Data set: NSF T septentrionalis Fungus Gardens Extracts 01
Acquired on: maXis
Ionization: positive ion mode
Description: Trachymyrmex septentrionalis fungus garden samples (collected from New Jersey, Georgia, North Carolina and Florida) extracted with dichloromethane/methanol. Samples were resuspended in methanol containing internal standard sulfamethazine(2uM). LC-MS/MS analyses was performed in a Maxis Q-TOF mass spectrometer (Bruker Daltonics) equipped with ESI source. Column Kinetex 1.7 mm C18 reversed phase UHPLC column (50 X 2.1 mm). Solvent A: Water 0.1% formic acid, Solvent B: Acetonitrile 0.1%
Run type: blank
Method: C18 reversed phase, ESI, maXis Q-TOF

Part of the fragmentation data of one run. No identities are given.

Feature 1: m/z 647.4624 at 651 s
{"masses": [647.4577,645.6071,645.5657,645.4945,644.5905,634.1329,632.6025,631.2137,628.7533,628.5128,618.5070,615.3543,591.3406,505.3377,449.1826,445.3889,442.3004,441.2876,403.2307,360.0324,347.1802,339.2054,314.9295,291.1167,280.2557,251.9794,205.1989,189.1607], "heights": [100,5,4,4,14,5,6,4,9,4,5,5,6,4,5,4,6,14,10,5,18,4,4,17,6,5,5,6]}

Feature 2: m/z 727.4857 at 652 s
{"masses": [727.4817,725.6534,725.4617,707.5146,678.6063,672.4567,671.4642,658.4895,625.5729,604.5425,587.5552,580.3654,573.4802,552.5013,551.5062,538.4956,537.5253,537.4833,535.4748,418.9980,393.3537,355.2937,318.2085,313.2739,285.1877,261.0715,201.1686,194.9992], "heights": [100,5,14,14,4,12,7,4,5,6,6,6,8,5,17,6,6,24,4,4,4,4,8,4,8,4,4,13]}

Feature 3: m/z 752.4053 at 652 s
{"masses": [750.7025,749.6992,713.4605,713.3890,712.3832,711.3793,710.3818,709.3793,694.3438,693.4841,693.3508,692.4836,691.4840,579.3594,566.3488,565.3433,453.2172,327.0755,198.9764], "heights": [3,1,2,5,26,64,55,100,1,2,1,5,4,2,1,4,3,1,2]}

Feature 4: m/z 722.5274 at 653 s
{"masses": [720.5896,720.5452,719.5851,707.4921,706.5093,705.4958,704.4861,703.5235,694.5186,604.5317,601.5527,581.3756,580.4924,580.3650,579.3618,551.5338,537.4836,525.4761,453.2147,439.2025,423.3681,383.2900,327.0760,317.2136,203.1799,196.0065,194.9992,178.1700], "heights": [38,13,49,20,49,71,19,9,11,13,9,11,15,45,100,14,15,17,17,10,9,9,20,10,14,12,22,11]}

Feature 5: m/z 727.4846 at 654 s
{"masses": [727.4825,725.5759,725.4778,710.3922,709.3706,706.4983,672.4490,666.4215,629.4926,585.4913,580.3793,574.4970,573.4895,552.5004,551.4991,539.4847,538.4911,537.4807,535.4896,411.3839,375.3276,363.3229,351.3282,307.2222,299.2561,223.0485,221.2242,195.0005], "heights": [100,7,22,6,5,6,7,5,5,5,5,8,18,6,11,5,12,34,5,5,6,6,5,7,7,6,7,13]}

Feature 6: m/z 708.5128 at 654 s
{"masses": [706.4941,705.5006,704.4537,694.4863,693.4870,692.4889,691.4824,613.5198,590.5131,580.3734,579.3556,567.3512,566.3467,565.3424,552.5065,551.4953,537.4926,523.4741,454.2255,453.2207,439.2025,327.0793,299.2625,276.1618,275.1569,249.2059,239.2404,187.1532], "heights": [11,16,5,7,11,39,100,5,5,11,45,9,15,39,21,22,16,20,8,26,11,17,8,5,5,7,5,5]}

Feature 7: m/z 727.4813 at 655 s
{"masses": [727.4820,725.4682,709.3843,707.5013,679.5748,671.4612,661.4204,606.5540,604.5406,589.5222,579.3782,573.4836,566.3425,551.5017,539.4970,538.4848,537.4875,471.3712,450.2644,395.3555,319.2183,305.2322,299.2654,282.2928,261.2576,239.0535,235.2712,195.0026], "heights": [100,12,6,7,3,3,4,3,3,5,4,20,3,12,5,13,24,4,4,3,4,3,4,3,4,5,3,8]}

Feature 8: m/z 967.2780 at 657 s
{"masses": [965.7405,446.1089,431.0844,430.0899,429.0864,419.2140,416.0356,415.0344,372.0989,371.0967,361.0260,360.0283,359.0274,357.0648,356.0720,355.0678,346.0085,343.0112,341.0146,328.9707,299.0630,295.1084,286.0095,285.0092,281.0518,239.0919,225.0453,223.0612], "heights": [8,8,35,37,56,9,15,18,13,29,9,38,49,8,46,100,8,10,26,8,43,8,12,12,13,9,15,12]}

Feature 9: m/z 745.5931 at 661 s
{"masses": [745.5925,743.7256,743.6049,709.3787,686.5641,682.4858,680.6293,632.5735,604.5267,603.5627,603.5294,589.5122,546.2562,453.3314,433.2407,432.2970,419.2293,383.1396,345.2825,323.1448,309.2729,305.0914,282.1028,245.2260,205.1960,204.1879,203.1732,195.0069], "heights": [100,5,10,6,5,5,5,7,6,6,5,6,6,5,6,5,5,5,7,6,5,6,5,8,7,6,5,10]}

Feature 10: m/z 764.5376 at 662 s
{"masses": [762.5923,761.6237,727.4845,707.5005,706.5045,705.5007,580.3660,579.3535,578.5196,577.5155,575.5292,539.4030,509.2430,485.1461,484.3752,476.5174,467.2939,454.2172,453.2238,397.3851,393.3266,387.3421,384.1342,327.0790,243.2141,233.1801,192.0045,189.1423], "heights": [7,7,7,6,39,100,33,60,7,11,11,9,8,6,8,7,6,8,16,7,7,8,10,10,7,8,9,7]}

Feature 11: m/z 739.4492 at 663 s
{"masses": [739.4515,737.3346,736.6709,735.2444,621.4062,591.0818,575.5464,575.5081,563.4548,557.5411,552.5293,551.4916,550.5057,549.4853,498.2191,497.2162,496.4395,475.2411,463.0076,416.0315,325.1021,310.2835,299.2650,265.2477,255.2537,251.1775,200.1303,198.9761], "heights": [100,10,8,9,10,13,9,9,10,9,10,12,18,15,11,18,9,11,10,10,10,19,12,8,10,9,13,31]}

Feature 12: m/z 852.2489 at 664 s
{"masses": [849.6714,849.5657,848.5625,809.0000,807.9929,753.3801,727.4845,706.5046,705.4995,596.1328,513.3939,447.1259,431.0780,429.0877,371.1031,359.0285,357.0693,356.0720,355.0696,341.0161,301.0569,300.0555,299.0541,286.0108,285.0117,241.1783,233.1720,223.0663], "heights": [17,14,10,10,51,10,11,29,29,13,11,11,15,54,11,12,15,24,100,30,20,12,15,17,15,10,11,12]}

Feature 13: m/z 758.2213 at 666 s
{"masses": [503.1230,475.0062,430.0797,429.0916,416.0336,415.0375,361.0294,360.0241,359.0258,356.0669,355.0707,344.9781,343.0099,341.0172,326.9694,300.0643,299.0605,297.1005,283.0435,282.0562,281.0508,266.9967,240.0907,239.0935,227.0393,225.0449,221.0853,195.0007], "heights": [6,12,12,26,18,46,15,13,59,9,30,18,9,18,8,13,100,7,8,10,34,6,10,26,7,18,20,6]}

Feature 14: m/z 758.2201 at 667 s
{"masses": [504.1083,503.1020,430.0905,429.0871,417.0387,416.0403,415.0364,361.0219,360.0306,359.0266,358.0725,356.0718,355.0699,344.9787,341.0141,301.0579,300.0633,299.0611,285.0115,282.0490,281.0510,241.0930,240.0920,239.0944,227.0243,225.0413,221.0865,207.0294], "heights": [5,9,7,14,6,18,37,6,11,57,5,12,35,7,30,12,18,100,7,6,33,6,8,27,5,31,5,9]}

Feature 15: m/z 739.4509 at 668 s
{"masses": [739.4507,737.5001,736.6038,736.5751,736.4962,736.4364,690.6076,681.0683,679.4489,677.7173,575.5073,551.4850,497.2222,493.3822,478.9494,476.2403,475.0118,447.2380,436.3730,415.0012,400.7204,344.9808,309.2805,253.2188,239.0969,216.9808,206.1624,198.9732], "heights": [100,12,8,6,7,9,11,8,7,6,10,13,8,8,8,9,12,8,7,8,12,12,14,12,7,12,11,35]}

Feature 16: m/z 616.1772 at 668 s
{"masses": [421.9934,420.9920,404.9790,403.9830,402.9836,359.0653,358.0680,357.0675,356.0703,355.0681,346.9732,303.0592,302.0585,301.0591,300.0626,299.0604,288.0077,287.0082,286.0106,285.0099,283.0475,268.9940,267.9998,241.0929,240.0953,239.0938,223.0842,221.0853], "heights": [20,22,15,27,21,39,77,100,53,32,16,13,22,52,30,36,23,52,35,30,16,24,19,29,31,31,16,14]}

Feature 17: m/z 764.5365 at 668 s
{"masses": [761.6226,727.4747,707.5092,706.5068,705.4973,703.4758,593.3665,580.3603,579.3599,454.2221,453.2150,417.0405,380.7582,363.0153,362.0296,361.0222,360.0258,359.0807,356.0662,327.0823,301.0609,300.0599,299.0606,283.0313,241.0871,239.0973,226.0376,192.9953], "heights": [5,12,6,49,100,5,5,36,70,6,17,4,5,6,4,9,8,4,4,4,4,7,6,5,5,7,5,5]}

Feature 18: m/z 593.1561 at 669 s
{"masses": [591.5567,563.5096,495.4948,419.9885,419.0306,418.9906,401.9837,400.9880,374.0824,356.0658,355.0695,326.9604,320.2234,312.3172,301.0692,299.0578,286.0096,285.0105,281.0944,268.9780,267.9961,266.9953,266.0299,247.0092,239.0968,227.0291,221.0849,208.0309], "heights": [17,10,15,12,11,14,11,30,20,13,100,19,20,14,11,58,37,66,15,26,24,37,19,11,54,22,12,19]}

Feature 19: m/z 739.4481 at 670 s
{"masses": [739.4516,736.5424,736.4805,695.3436,639.5446,633.4988,623.5035,618.5442,617.0161,598.4781,583.3284,555.0114,551.5035,549.4806,498.2408,459.3170,435.3488,397.3825,340.1324,321.2728,309.2644,300.3036,278.0746,237.1929,225.1357,199.9730,198.9758,194.9989], "heights": [100,10,15,14,10,11,18,11,13,23,10,11,17,35,11,15,10,11,11,11,10,15,14,14,13,14,30,11]}

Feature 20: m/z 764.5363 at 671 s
{"masses": [727.4988,707.4995,706.5002,705.4984,581.3604,580.3609,579.3541,454.2214,453.2144,417.0390,416.0426,362.0303,361.0581,361.0272,360.0294,357.0688,355.0758,343.0268,342.0146,328.9518,305.0960,301.0578,300.0591,299.0640,279.0835,270.9727,239.0899,227.0402], "heights": [12,11,54,100,5,12,36,4,21,10,7,9,5,6,4,5,5,6,6,4,6,21,7,16,5,4,7,5]}

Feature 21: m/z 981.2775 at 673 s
{"masses": [977.7211,965.7707,946.7934,503.0973,489.0430,431.1002,429.0877,360.0283,359.0466,359.0248,357.0692,356.3404,355.3226,355.0695,333.2735,312.2910,311.2964,300.0594,299.0597,284.2654,283.2647,281.0503,275.1955,259.1420,251.1041,242.9419,239.0986,223.0701], "heights": [28,18,16,23,25,24,40,19,31,41,28,17,16,100,20,27,41,21,63,15,30,39,23,19,20,15,26,17]}

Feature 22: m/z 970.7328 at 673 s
{"masses": [970.7250,968.7213,940.6594,913.7552,911.6058,909.7025,841.6408,748.6606,727.4913,711.9833,686.6612,684.0125,653.4621,629.4897,615.4627,609.0046,464.2931,457.2390,442.2453,419.2133,393.1515,390.1508,388.1452,347.0185,314.2798,299.0638,261.1705,195.0936], "heights": [100,23,10,9,14,16,13,14,11,9,10,19,11,10,13,9,14,11,20,9,9,14,10,10,10,10,10,14]}

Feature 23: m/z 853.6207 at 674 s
{"masses": [853.6281,851.6432,851.5405,832.6310,808.0093,737.6661,728.5233,727.4838,705.4936,549.0324,475.0019,462.9601,429.0855,415.0441,359.0300,358.0823,357.0721,356.1045,356.0707,355.0699,341.0202,313.2619,301.0553,299.0645,297.0963,254.2453,223.0614,198.9689], "heights": [100,21,22,20,21,16,17,71,21,17,16,22,31,17,19,18,23,26,46,82,20,17,19,26,16,17,16,18]}

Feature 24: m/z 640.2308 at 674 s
{"masses": [638.5916,637.6591,636.6526,623.4351,583.4825,580.5083,575.4463,541.4807,499.3506,499.1266,429.2687,402.1233,360.0473,348.3250,326.9856,311.0974,300.0536,299.0587,290.9726,285.0110,283.2577,278.9954,239.0820,238.0808,237.1187,237.0794,223.0647,221.0419], "heights": [3,3,3,3,2,4,3,3,4,3,3,3,4,5,4,13,2,4,3,5,5,2,13,23,6,100,23,4]}

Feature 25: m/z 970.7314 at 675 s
{"masses": [970.7338,968.7938,968.7081,967.6155,914.7526,914.6989,843.8145,843.6850,802.5984,788.6944,759.5742,706.5053,566.5121,564.5550,538.2960,519.1064,479.2811,465.2282,448.2486,445.2330,410.1701,367.0261,317.1505,300.1611,281.0495,275.1266,242.1488,179.1009], "heights": [100,6,31,7,9,9,7,8,5,6,7,7,6,6,7,5,5,8,7,10,5,6,7,8,6,5,6,7]}

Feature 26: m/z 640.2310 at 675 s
{"masses": [638.5560,637.5398,621.4443,592.6057,502.4130,379.3323,371.1006,369.1228,360.2269,359.0320,356.0722,355.0576,321.1091,316.2837,315.1557,311.2926,300.0552,299.0558,285.0228,283.2656,282.2738,239.0694,238.0786,237.0779,226.0585,225.0557,223.0688,153.1324], "heights": [3,3,3,2,3,5,4,4,3,3,4,3,4,7,4,8,2,3,5,3,4,5,29,100,4,3,4,3]}

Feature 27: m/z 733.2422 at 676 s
{"masses": [730.4858,729.4836,355.0718,313.0996,312.0987,311.0958,301.0619,299.0621,240.0770,239.0760,238.0785,237.0789,225.0391,224.0621,223.0617,195.0019], "heights": [2,3,2,2,2,8,1,2,3,17,25,100,2,1,4,2]}

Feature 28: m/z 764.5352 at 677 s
{"masses": [762.6119,762.2084,761.5898,728.4870,727.4856,708.5130,707.5052,706.5060,705.4973,593.3689,582.4122,581.3589,580.3634,579.4523,579.3582,524.3389,454.2273,453.2150,441.1958,362.0315,355.0735,328.0777,327.0756,305.0976,282.0512,279.0769,225.0473,202.0311], "heights": [5,2,2,2,3,2,11,34,100,2,2,2,17,2,47,2,5,12,2,2,2,3,2,3,3,2,2,2]}

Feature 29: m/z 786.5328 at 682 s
{"masses": [783.1857,750.5174,729.4723,728.4855,727.5740,727.4783,726.6508,720.5169,719.6940,718.6594,705.4849,607.4006,591.5378,579.3538,559.5065,552.3495,551.3240,529.3658,515.2634,429.2267,429.0767,371.3281,339.2939,281.0527,234.1555,213.1509,195.0041,184.0676], "heights": [7,7,5,46,6,100,5,6,6,5,18,6,6,9,8,5,14,6,5,5,5,5,5,5,6,5,27,5]}

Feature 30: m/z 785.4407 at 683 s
{"masses": [783.6807,783.5426,783.2879,783.1729,782.8254,782.7433,782.2253,769.5796,729.5672,729.4952,728.4807,727.4794,727.0612,726.4814,725.3013,721.5910,706.5235,705.4974,669.9866,665.4471,631.5357,615.4464,529.3246,524.3445,415.4307,281.0506,196.0117,192.0005], "heights": [10,6,6,12,4,5,11,5,7,10,73,100,7,5,5,6,7,10,5,4,4,5,5,5,7,4,4,8]}

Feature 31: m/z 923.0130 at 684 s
{"masses": [923.0167,894.6313,888.5764,887.5680,886.5388,870.2062,869.2161,866.4854,800.4562,705.4927,645.3047,429.0898,357.0733,356.0686,355.0681,301.0586,300.0628,299.0578,280.3195,227.0163,223.0659,221.1575,219.1078,217.1026,217.0475,213.1352,189.1195,176.0776], "heights": [100,7,7,6,8,12,52,7,6,8,6,12,9,6,23,10,7,12,6,7,11,7,10,33,6,10,7,6]}

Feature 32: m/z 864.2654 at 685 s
{"masses": [445.1215,431.0836,430.0880,429.0877,415.0382,373.0834,372.1006,371.1006,361.0254,360.0288,359.0275,357.0669,356.0695,355.0689,342.0172,341.0173,301.0602,300.0625,299.0610,297.0800,286.0091,285.0089,281.0497,239.0913,238.0801,237.0785,225.0418,223.0626], "heights": [3,6,9,23,6,8,6,20,6,11,31,16,30,100,4,13,4,9,29,4,4,13,11,4,10,49,6,11]}

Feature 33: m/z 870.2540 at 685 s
{"masses": [432.0855,431.0864,430.0870,375.0767,373.0935,362.0254,361.0244,360.0296,359.0662,359.0296,358.0678,357.0671,356.0690,355.0693,343.0156,301.0585,300.0638,299.0629,287.0056,286.0078,285.0081,283.0493,240.0762,239.0763,238.0780,237.0790,225.0410,223.0615], "heights": [19,23,19,13,17,21,35,14,14,32,45,100,84,89,19,28,21,53,18,14,23,17,13,38,43,69,12,13]}

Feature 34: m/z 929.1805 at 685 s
{"masses": [926.7545,874.2136,873.2166,872.2429,872.2115,871.2203,870.2224,869.2255,863.6787,823.0269,727.5057,599.4884,505.1163,430.0852,429.0934,420.2187,405.2048,373.0882,371.1010,359.0344,357.0659,356.0630,355.0656,299.0643,283.0701,276.8767,223.1196,177.1581], "heights": [10,16,18,22,16,77,55,100,10,9,9,11,12,13,14,12,8,10,13,18,14,14,39,22,11,9,9,10]}

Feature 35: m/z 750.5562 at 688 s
{"masses": [748.5930,748.5209,747.6067,747.5469,747.4869,737.5121,719.3643,713.3944,706.5470,706.4979,705.5018,691.6379,687.0074,667.5974,591.4668,589.5041,581.3679,580.3729,579.3624,579.3263,496.2065,455.3022,453.2151,380.2357,297.0886,272.0992,251.0478,194.9970], "heights": [10,11,25,8,7,8,8,10,10,27,100,7,9,7,8,9,7,7,16,7,8,7,8,11,10,12,14,9]}

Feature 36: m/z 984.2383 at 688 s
{"masses": [609.0070,579.1060,564.0747,563.0704,505.0944,491.0402,490.0545,489.0538,475.9995,475.0024,429.0834,419.9922,418.9816,416.0394,415.0331,402.0138,400.9959,372.0925,361.0243,359.0306,357.0667,355.0685,341.0143,301.0545,281.0554,237.0734,223.0653,221.0856], "heights": [15,19,28,23,15,16,28,45,22,40,36,14,24,34,19,14,15,18,15,45,15,100,27,20,33,14,25,29]}

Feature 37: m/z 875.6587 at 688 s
{"masses": [875.6591,873.6442,873.0601,872.7394,872.5828,847.5753,843.5125,836.6472,820.6711,817.6882,791.7427,764.5168,728.4870,727.4750,705.5693,645.4695,617.5098,464.3418,459.1225,453.2186,369.1483,345.1876,313.0933,267.0891,223.0674,203.0716,191.1760,167.1128], "heights": [100,23,4,8,4,4,4,6,4,5,4,6,4,8,4,4,4,8,6,5,6,4,4,5,5,4,4,4]}

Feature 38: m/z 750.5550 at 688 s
{"masses": [748.7739,748.6362,748.5421,747.6694,747.4634,746.5362,732.0049,720.6361,707.4910,706.5032,705.6525,705.5018,591.5295,580.3586,579.3554,537.4291,513.4612,468.3376,439.3468,423.3614,407.2860,329.1929,327.0707,305.0927,297.2789,279.0714,227.0441,183.1203], "heights": [10,16,11,14,11,11,10,11,17,70,16,100,10,20,30,10,13,11,12,13,15,11,10,20,11,10,11,10]}

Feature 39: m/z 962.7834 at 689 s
{"masses": [960.7097,960.2086,959.8791,959.6931,959.4961,833.5742,727.4807,707.5128,678.5933,590.5322,574.3414,565.5634,408.1615,392.1501,391.1215,390.1540,377.2770,360.1719,353.3070,344.1457,337.2989,313.2908,312.2899,311.2908,310.2791,309.2775,270.1581,261.1355], "heights": [8,9,7,10,7,9,13,7,8,7,7,7,7,7,6,11,6,11,16,10,8,6,20,100,23,61,7,8]}

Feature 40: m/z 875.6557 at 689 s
{"masses": [875.6604,873.6193,873.5485,862.7257,808.6082,789.6297,775.0033,763.5156,757.4812,752.5513,733.5165,729.4797,728.4775,717.5244,633.4053,610.4631,475.1482,460.3079,435.3216,335.3010,306.8219,304.1167,297.0868,296.0858,238.0822,223.0957,215.1246,173.0775], "heights": [100,20,5,4,4,5,5,14,5,5,7,5,11,4,4,8,5,4,5,7,5,5,4,6,6,7,5,6]}

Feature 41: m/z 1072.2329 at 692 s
{"masses": [1069.0636,1068.1748,1019.2419,1010.2200,1008.2457,1007.2539,1006.2543,1005.2373,1004.2430,1003.2408,767.1738,690.1476,617.1339,616.1364,615.1367,583.1057,582.1058,581.1241,544.1205,543.1180,542.1192,541.1219,509.1026,508.0945,507.0984,467.0924,435.0867,371.1038], "heights": [11,10,8,10,20,26,38,69,96,99,9,10,15,14,32,23,9,13,17,56,35,100,12,19,29,16,12,14]}

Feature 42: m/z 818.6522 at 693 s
{"masses": [818.6452,816.7429,816.6435,815.7791,815.4046,815.0361,763.6064,759.5820,750.5079,709.5125,707.5045,706.5214,705.4990,662.5309,660.5115,579.3516,550.4175,476.9887,438.2924,392.2583,361.0332,357.0757,306.1418,303.2341,260.1270,253.0816,226.0445,198.9701], "heights": [100,6,13,6,9,7,5,6,7,6,7,14,5,6,7,5,6,6,6,8,8,6,7,5,5,7,7,6]}

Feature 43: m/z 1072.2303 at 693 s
{"masses": [1069.1702,1009.2831,1008.2710,1007.2661,1007.2169,1006.8400,1006.2320,1005.2418,1004.3046,1004.2416,1003.3143,1003.2435,727.4678,619.1392,616.1479,615.1443,582.1227,581.1027,543.1166,542.1221,541.1260,509.0979,508.0996,507.0893,470.0992,468.1171,467.1078,359.0212], "heights": [10,9,9,12,9,11,34,75,18,92,12,100,9,11,17,19,13,21,34,33,76,15,12,22,10,26,17,12]}

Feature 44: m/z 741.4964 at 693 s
{"masses": [739.8516,739.6885,739.4559,738.5057,721.5162,675.6447,646.0081,627.5201,616.4966,615.5923,603.5477,596.3864,475.2327,460.9466,455.2216,454.2280,416.0496,415.0314,405.2353,402.3052,359.0246,339.3049,317.2024,299.0605,198.9771,195.0687,194.9995,178.1772], "heights": [34,25,100,26,21,27,31,27,23,22,32,27,38,28,39,25,26,24,23,22,57,22,22,46,40,25,43,39]}

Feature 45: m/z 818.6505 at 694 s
{"masses": [818.6475,815.0386,792.0270,728.5058,707.5234,706.5102,705.4907,663.5468,662.5336,660.5132,656.5292,550.4118,548.3900,543.3875,534.9593,440.2233,438.3000,437.2650,409.7590,390.2568,374.2899,337.2153,299.0706,251.1438,250.1847,240.1095,235.1483,217.1248], "heights": [100,7,6,5,7,32,12,14,28,10,7,8,7,7,5,5,5,6,5,5,5,5,5,5,6,5,6,5]}

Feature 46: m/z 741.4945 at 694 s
{"masses": [741.4975,739.6057,739.5424,739.4407,722.5484,721.5155,720.5241,707.6005,680.5521,676.6182,627.5522,579.3797,468.2314,453.2216,433.2944,429.0788,423.1914,385.1764,377.3220,345.1924,307.1593,305.1798,299.0665,293.1990,251.1986,227.2072,198.9731,194.9982], "heights": [100,4,6,26,4,10,9,3,3,3,3,3,5,5,5,4,3,3,5,5,4,4,10,3,3,4,6,4]}

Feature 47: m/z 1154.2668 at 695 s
{"masses": [1154.2681,1152.2660,967.6660,506.0956,504.1107,445.1222,432.0759,431.1002,430.2968,430.0907,429.0880,400.2705,377.0659,373.1022,371.0983,361.0254,359.0316,358.0883,357.0673,356.0701,355.0711,344.9877,343.0191,300.0595,299.0596,285.0057,284.0257,223.0588], "heights": [100,11,10,10,22,19,22,13,10,11,30,10,12,21,17,13,13,13,24,47,31,10,13,14,38,12,12,13]}

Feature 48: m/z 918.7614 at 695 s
{"masses": [916.7474,915.7549,882.6765,803.5967,795.5587,641.2817,639.2951,594.7772,575.3928,564.8669,564.5014,463.2888,421.2981,389.2814,365.3848,355.3052,338.3080,323.1567,313.2865,313.1429,312.3011,311.3567,311.2950,310.2852,309.2792,273.2308,217.0981,212.1375], "heights": [12,9,8,8,6,6,6,6,9,6,9,11,6,10,8,7,6,6,7,6,14,13,100,27,94,7,10,7]}

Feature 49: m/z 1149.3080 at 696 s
{"masses": [1092.0527,1048.7430,982.6876,747.4955,505.1029,504.1099,503.1211,445.1111,431.0891,430.0899,429.0861,415.0328,373.0876,372.0997,371.1024,360.0317,359.0282,357.0688,356.0749,355.0664,299.0594,297.0823,285.0282,285.0122,281.0521,237.0826,224.0595,223.0639], "heights": [9,8,9,9,9,31,13,27,41,44,100,20,22,33,43,12,35,23,17,90,59,10,9,10,17,13,11,40]}

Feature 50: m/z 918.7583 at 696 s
{"masses": [916.7170,915.6967,863.6945,745.5599,729.4612,692.5012,579.3519,481.2941,463.2837,385.3153,355.3262,355.0787,334.2322,333.1645,313.2967,312.2948,311.2941,310.2879,309.2779,291.2708,235.1790,227.0221,218.1100,217.2668,217.1047,217.0782,216.9797,215.1289], "heights": [6,10,4,5,4,4,6,4,5,4,4,6,4,4,4,14,79,6,100,4,4,5,4,4,14,4,4,5]}

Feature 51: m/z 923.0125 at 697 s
{"masses": [923.0151,920.7460,919.7338,865.6254,789.9999,735.6672,677.9737,637.0798,550.0237,534.9777,474.9992,461.9654,373.0716,360.0258,356.0655,355.0720,341.0164,313.3001,312.2972,311.2938,310.2746,309.2760,301.0598,299.0550,285.0161,240.0960,217.1051,214.1344], "heights": [100,20,11,10,12,10,16,12,11,10,16,10,10,10,11,22,10,11,18,43,11,38,15,10,20,14,36,16]}
